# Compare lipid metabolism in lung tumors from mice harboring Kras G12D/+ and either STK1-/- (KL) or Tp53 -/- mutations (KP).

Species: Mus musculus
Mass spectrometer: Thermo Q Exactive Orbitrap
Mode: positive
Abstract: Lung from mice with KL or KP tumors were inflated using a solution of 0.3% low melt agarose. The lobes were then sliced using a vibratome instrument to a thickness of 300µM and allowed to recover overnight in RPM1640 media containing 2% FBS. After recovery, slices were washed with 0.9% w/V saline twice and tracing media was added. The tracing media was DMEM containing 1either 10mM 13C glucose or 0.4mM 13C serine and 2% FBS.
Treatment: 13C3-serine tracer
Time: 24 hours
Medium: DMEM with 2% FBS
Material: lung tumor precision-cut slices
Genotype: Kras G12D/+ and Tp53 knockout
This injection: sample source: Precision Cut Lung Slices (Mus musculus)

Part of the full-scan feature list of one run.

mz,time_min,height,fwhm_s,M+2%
717.554,10.85,1.1e7,7,10
1494.027,10.86,2.1e7,4,45
1518.026,10.86,9.2e6,5,43
625.519,10.88,5.3e7,13,10
608.465,10.88,2.7e7,6,7
885.549,10.88,2.4e7,7,-
902.575,10.89,3.3e7,7,-
784.512,10.90,8.5e6,12,-
927.811,10.93,4.0e7,51,20
1227.757,10.93,2.2e7,6,28
675.543,10.95,5.0e7,5,13
901.805,10.95,3.1e7,53,-
726.507,10.95,1.5e7,5,-
634.480,10.95,9.5e6,6,7
878.575,10.95,2.4e7,10,13
861.549,10.95,2.2e7,10,12
568.535,10.95,1.4e7,5,8
601.519,10.97,1.2e8,6,9
790.559,10.97,3.7e7,5,11
679.706,10.97,2.5e7,4,10
814.559,10.97,2.3e7,4,12
773.532,10.97,2.1e7,5,11
797.532,10.97,1.2e7,4,11
609.524,11.01,2.5e7,5,11
869.553,11.01,2.7e7,5,15
678.507,11.02,8.7e8,6,9
780.538,11.02,5.0e7,8,12
613.519,11.02,1.2e7,5,10
1356.006,11.02,1.2e7,3,37
700.488,11.02,1.1e7,4,-
855.653,11.03,1.4e7,5,16
585.524,11.04,1.7e7,5,9
845.553,11.04,1.5e7,5,15
752.522,11.05,1.5e7,7,12
1401.017,11.06,1.3e7,3,37
551.503,11.07,3.4e8,5,8
723.517,11.07,4.7e7,5,9
740.543,11.08,6.7e7,5,10
1446.027,11.08,8.4e6,4,36
854.575,11.09,2.5e7,5,13
837.548,11.10,3.4e7,5,12
701.559,11.13,4.5e8,6,10
710.615,11.13,9.8e7,5,9
577.519,11.17,5.1e8,6,9
749.532,11.17,8.2e7,5,11
1498.058,11.17,1.6e7,4,50
771.514,11.17,8.6e6,5,10
766.559,11.18,1.3e8,5,11
1453.048,11.18,1.7e7,5,39
762.528,11.21,2.0e7,12,15
651.534,11.22,9.8e7,6,10
911.564,11.22,4.1e7,5,15
704.522,11.22,1.0e9,8,11
928.591,11.22,6.9e7,5,16
806.554,11.22,3.3e7,15,-
830.554,11.23,9.9e6,8,11
627.535,11.25,4.3e8,6,10
904.591,11.25,2.2e8,6,16
887.564,11.25,1.8e8,6,15
603.535,11.25,1.5e8,11,9
689.559,11.25,8.1e7,5,10
863.564,11.25,4.3e7,6,14
880.591,11.25,4.2e7,6,14
807.557,11.25,1.6e7,14,-
1774.122,11.25,1.3e7,5,53
728.522,11.27,2.1e8,5,-
719.570,11.28,8.8e7,5,10
924.801,11.28,4.6e7,49,25
693.600,11.29,1.5e7,5,12
902.808,11.29,1.2e7,52,-
900.801,11.29,5.4e7,52,-
903.811,11.29,3.3e7,52,-
896.770,11.29,1.4e7,27,23
778.538,11.30,1.2e8,5,13
828.554,11.30,9.7e6,5,-
839.553,11.31,3.3e7,8,-
692.523,11.32,1.2e8,5,9
836.543,11.32,5.0e7,8,28
840.575,11.32,9.4e6,6,18
862.625,11.33,1.2e7,5,17
812.544,11.35,1.4e8,10,19
788.543,11.35,4.7e7,10,-
754.538,11.36,2.3e8,6,-
815.553,11.36,3.9e7,10,10
792.575,11.36,3.2e7,7,13
791.553,11.36,2.1e7,9,-
775.548,11.36,1.8e7,7,12
816.575,11.36,1.7e7,5,15
930.607,11.36,1.2e7,6,15
531.408,11.36,9.7e6,5,5
799.548,11.36,9.6e6,5,17
716.523,11.36,1.5e7,6,-
730.538,11.37,1.1e9,8,11
653.551,11.37,1.6e7,7,-
1461.073,11.37,1.6e7,6,19
750.564,11.40,2.0e7,6,10
1460.070,11.41,1.9e7,6,-
664.528,11.41,1.7e7,5,9
712.491,11.42,1.1e7,5,9
752.520,11.42,8.7e6,8,-
596.566,11.42,1.9e7,5,8
688.491,11.42,1.7e7,6,10
804.554,11.45,1.4e8,5,14
629.550,11.45,7.5e7,5,10
820.739,11.45,3.8e7,18,18
906.607,11.45,3.4e7,5,17
889.580,11.45,2.9e7,5,15
808.570,11.45,2.3e7,6,10
718.538,11.48,1.2e8,6,10
723.569,11.48,4.8e7,4,10
762.506,11.48,1.3e7,5,12
780.554,11.49,1.8e8,13,12
756.553,11.50,3.9e8,6,11
878.569,11.50,1.3e7,5,12
1433.106,11.51,1.0e7,4,43
1512.099,11.51,1.0e7,4,-
1459.122,11.52,3.4e7,4,44
703.575,11.54,2.4e9,5,15
1406.143,11.54,7.6e7,4,48
725.556,11.54,1.6e7,5,13
714.506,11.54,1.5e7,6,12
1483.122,11.54,1.4e7,5,44
854.569,11.55,2.6e7,5,17
814.560,11.55,1.1e7,11,-
579.535,11.56,1.1e7,4,-
1409.107,11.56,9.3e7,4,45
1462.086,11.56,2.2e7,8,-
700.574,11.57,1.8e7,6,18
830.569,11.58,4.1e7,8,-
1486.085,11.59,3.2e7,6,-
1536.101,11.59,8.9e6,10,-
1412.070,11.60,3.9e8,5,38
729.524,11.60,8.2e6,7,-
706.538,11.61,3.5e9,6,10
831.573,11.61,2.0e7,8,-
655.566,11.62,8.9e6,6,-
728.520,11.63,2.1e7,7,-
768.554,11.63,1.4e7,6,13
738.507,11.64,3.6e7,6,14
1512.101,11.64,1.2e7,5,-
788.522,11.65,1.2e7,5,-
794.591,11.65,9.5e6,5,10
806.569,11.66,9.4e7,5,-
744.554,11.66,4.5e7,5,12
605.551,11.66,4.2e7,6,9
1488.097,11.66,2.3e7,9,42
664.491,11.66,8.9e6,5,-
782.569,11.67,1.8e8,5,12
793.569,11.67,2.4e7,5,-
790.559,11.68,1.4e8,5,15
729.591,11.68,3.2e7,4,10
738.646,11.68,2.5e7,4,11
764.522,11.69,2.0e7,4,15
525.537,11.69,1.9e7,4,6
696.497,11.69,1.6e7,4,12
543.548,11.69,8.9e6,4,-
1438.086,11.70,9.1e7,5,39
740.522,11.70,1.5e7,4,-
740.558,11.70,9.5e6,4,13
518.493,11.70,8.7e6,5,-
1522.107,11.71,8.7e6,7,51
1437.138,11.75,1.9e7,5,45
1464.101,11.77,6.3e8,6,44
705.591,11.77,1.8e8,6,26
754.535,11.77,2.2e7,9,-
732.554,11.77,4.7e9,8,11
1422.054,11.77,1.2e7,5,53
690.507,11.81,5.4e7,6,12
717.591,11.82,1.3e7,5,15
1538.116,11.83,1.2e8,4,-
828.551,11.83,9.1e6,4,-
806.569,11.83,1.4e9,4,15
1612.132,11.83,3.6e7,3,53
1452.101,11.83,1.2e7,7,41
764.558,11.84,1.9e7,4,-
1526.116,11.84,1.0e7,4,60
1588.132,11.85,5.9e7,4,51
1514.116,11.85,5.7e7,4,-
720.554,11.86,2.3e8,5,10
764.522,11.86,1.2e8,6,19
1490.116,11.86,4.2e7,8,44
1564.132,11.87,1.1e8,4,49
1502.117,11.87,1.8e7,5,-
1546.084,11.87,1.1e7,5,50
782.569,11.88,1.5e9,7,-
785.578,11.88,3.9e7,6,-
1478.117,11.89,2.5e7,5,47
1540.132,11.90,2.0e8,6,50
1516.132,11.90,2.1e8,5,43
758.570,11.91,2.4e9,8,12
690.543,11.91,6.7e7,7,-
1522.085,11.91,2.4e7,6,65
1448.107,11.91,1.3e7,5,-
722.512,11.93,3.3e7,7,-
1498.085,11.94,4.1e7,5,53
740.523,11.95,3.2e8,7,14
1474.083,11.95,2.2e7,5,42
1450.120,11.95,1.3e7,6,38
1456.038,11.95,1.3e7,5,47
1480.037,11.95,1.2e7,5,49
716.523,11.97,2.7e8,6,13
832.585,11.97,2.9e7,6,-
692.559,11.97,1.2e8,6,9
790.538,11.98,3.7e7,6,13
1567.151,11.99,2.4e7,5,-
1504.132,11.99,8.8e6,5,-
1592.160,12.00,8.3e6,6,-
808.585,12.01,3.3e8,6,13
751.601,12.01,4.8e7,5,11
784.585,12.02,5.0e8,7,-
746.570,12.02,2.0e8,6,10
786.591,12.02,6.2e7,7,-
766.538,12.04,1.5e8,5,14
903.812,12.04,1.9e7,7,21
787.594,12.04,1.1e7,7,-
709.554,12.04,8.9e6,5,12
742.538,12.05,9.3e7,5,11
944.771,12.05,3.1e7,7,23
900.802,12.05,2.2e7,8,27
870.755,12.05,1.7e7,7,21
716.559,12.06,2.6e8,4,-
785.588,12.06,2.2e8,7,-
834.601,12.06,1.2e7,5,24
796.585,12.06,8.7e6,12,12
731.607,12.07,1.3e8,4,14
674.512,12.07,4.1e7,5,11
790.574,12.08,1.6e8,4,13
718.575,12.08,1.4e8,4,11
1450.123,12.09,2.0e7,4,-
1492.132,12.09,2.0e7,5,-
1518.147,12.10,4.3e7,4,44
520.509,12.10,3.9e7,5,9
1452.137,12.10,3.0e7,4,30
1524.138,12.10,2.3e7,4,-
538.520,12.10,2.3e7,5,10
756.551,12.10,1.8e7,8,-
1466.117,12.10,9.5e6,8,-
734.570,12.13,4.0e9,8,12
1468.133,12.13,7.9e8,6,43
1482.091,12.15,4.6e7,5,-
768.580,12.16,1.8e7,4,-
748.527,12.18,1.3e8,7,12
1500.138,12.18,5.2e7,5,-
766.574,12.18,1.8e8,7,-
772.585,12.18,1.7e7,6,12
1526.151,12.19,1.4e7,13,-
704.559,12.19,9.6e6,5,-
1458.091,12.20,8.6e7,4,47
792.590,12.20,5.3e7,9,13
1476.138,12.20,2.0e7,5,56
692.523,12.20,1.5e7,6,13
727.537,12.20,1.1e7,3,-
1472.049,12.20,9.7e6,5,86
742.574,12.21,8.5e7,6,-
724.529,12.22,6.3e8,6,-
1448.050,12.22,3.5e7,4,53
1502.148,12.22,3.2e7,8,-
1424.049,12.23,8.5e6,4,-
768.590,12.24,2.3e8,6,12
1494.149,12.24,1.1e8,7,45
706.575,12.24,1.0e7,5,-
700.528,12.24,9.3e7,6,7
1484.106,12.24,4.9e7,6,-
774.543,12.24,2.0e7,7,13
1504.165,12.24,1.7e7,7,-
1528.168,12.25,2.5e7,5,46
1461.106,12.25,1.5e7,10,-
757.623,12.25,9.2e6,8,-
1451.065,12.25,9.2e6,7,-
744.591,12.26,9.7e7,7,11
760.585,12.27,2.1e9,7,12
1486.118,12.27,3.2e7,6,34
1520.164,12.28,1.5e8,5,42
1505.171,12.28,1.3e7,6,14
1462.114,12.28,8.5e6,7,22
726.544,12.29,2.0e8,7,12
1478.116,12.30,1.1e7,5,59
1510.121,12.30,1.0e7,6,50
718.539,12.31,1.3e8,6,13
702.544,12.31,2.7e7,6,9
783.573,12.31,1.4e7,15,-
818.606,12.31,1.2e7,7,-
750.544,12.31,1.2e8,7,13
1570.179,12.32,1.2e7,10,-
733.623,12.34,2.9e7,6,29
540.535,12.34,2.6e7,5,-
542.542,12.34,1.6e7,4,4
541.539,12.34,1.5e7,4,-
794.606,12.35,9.6e7,6,13
783.638,12.35,1.7e7,6,17
944.770,12.35,1.6e7,15,25
900.802,12.36,1.8e7,10,-
903.812,12.36,1.4e7,9,-
1594.180,12.37,9.3e6,4,-
834.601,12.38,2.7e8,5,15
752.560,12.38,4.5e7,5,14
803.632,12.38,4.6e7,5,15
812.655,12.38,2.0e7,7,17
770.607,12.38,2.0e7,12,15
795.629,12.38,1.1e7,7,22
901.805,12.38,1.0e7,12,-
1547.183,12.38,9.7e6,8,21
745.622,12.38,8.8e6,5,11
792.554,12.39,2.2e8,5,25
1571.183,12.41,1.2e7,10,-
1544.164,12.41,1.2e7,5,106
762.544,12.41,9.5e6,6,14
1620.196,12.42,1.7e7,5,56
810.601,12.43,7.1e8,6,14
748.586,12.43,8.0e7,11,12
1596.196,12.44,2.4e7,6,56
1578.147,12.44,1.4e7,5,60
786.601,12.45,8.6e8,8,13
768.555,12.45,4.7e8,7,17
1528.171,12.45,3.4e7,5,47
1572.195,12.45,1.9e7,6,53
1554.146,12.45,1.7e7,5,57
721.582,12.45,1.3e7,3,-
1536.100,12.46,1.4e7,5,84
718.575,12.48,1.2e9,7,-
809.654,12.48,7.4e7,9,-
1504.170,12.48,6.1e7,5,52
1436.144,12.48,5.3e7,5,-
1486.123,12.48,1.7e7,6,54
1512.098,12.48,9.7e6,5,60
1462.122,12.48,8.8e6,5,-
738.544,12.49,1.5e7,7,-
1452.138,12.49,1.2e7,8,-
744.554,12.50,2.0e8,7,15
582.510,12.51,9.5e6,6,10
1438.156,12.52,3.6e7,7,-
1507.186,12.52,1.6e7,7,19
676.528,12.52,4.4e7,6,8
547.473,12.53,8.9e6,6,9
720.590,12.54,8.0e8,6,9
836.617,12.54,5.9e7,6,14
740.558,12.54,1.1e7,10,-
742.574,12.54,9.2e6,7,-
1454.150,12.54,8.7e6,10,32
775.605,12.55,2.1e7,7,-
794.570,12.56,4.5e7,6,26
779.633,12.58,8.2e7,6,12
774.601,12.58,4.7e7,7,-
737.586,12.58,1.9e7,6,11
730.541,12.58,8.1e6,5,-
744.591,12.60,1.5e8,6,-
829.648,12.60,3.0e7,6,13
951.821,12.60,8.6e6,20,-
702.544,12.61,3.1e8,6,10
632.525,12.62,1.3e7,12,10
550.629,12.63,1.8e7,12,8
754.565,12.63,1.6e7,4,-
846.755,12.64,4.2e7,15,19
950.818,12.64,1.1e7,20,-
706.541,12.65,2.9e7,5,11
746.606,12.66,2.5e8,6,11
608.525,12.66,1.8e7,7,8
573.488,12.66,8.9e6,7,-
663.454,12.67,2.2e8,5,11
812.617,12.67,1.6e8,6,13
704.560,12.67,5.4e7,5,10
818.606,12.67,2.7e7,5,12
680.481,12.67,1.9e7,4,11
770.570,12.68,5.8e7,6,18
776.559,12.69,1.6e8,6,-
759.638,12.69,1.3e8,6,14
796.622,12.70,7.4e7,6,13
755.579,12.71,1.6e7,5,-
682.541,12.72,5.0e7,6,12
548.541,12.72,2.5e7,5,12
566.551,12.72,2.0e7,5,8
720.555,12.74,1.7e7,6,14
784.584,12.74,1.4e7,7,-
762.601,12.75,9.2e8,7,12
794.606,12.75,8.2e7,7,-
794.710,12.75,2.8e7,7,14
1524.196,12.75,2.1e7,5,48
820.622,12.75,2.0e7,8,-
1514.154,12.76,1.2e7,5,57
752.560,12.78,3.0e8,7,-
778.575,12.79,4.2e7,12,-
732.591,12.79,1.3e7,12,-
800.617,12.79,1.1e7,10,-
658.541,12.79,4.1e7,6,11
523.473,12.80,1.1e8,5,6
728.560,12.80,5.6e7,7,9
558.510,12.80,4.0e7,5,6
770.606,12.80,2.9e7,7,-
581.600,12.80,1.0e7,5,11
822.638,12.81,1.4e7,6,14
599.611,12.81,9.3e6,5,10
785.654,12.84,1.4e8,6,13
754.575,12.84,1.0e8,5,12
796.622,12.84,6.8e7,5,-
634.541,12.84,3.5e7,5,9
772.622,12.86,3.0e7,9,13
730.576,12.86,1.0e7,7,-
788.617,12.86,5.8e8,7,13
746.570,12.86,1.9e8,6,15
1576.227,12.86,1.6e7,5,54
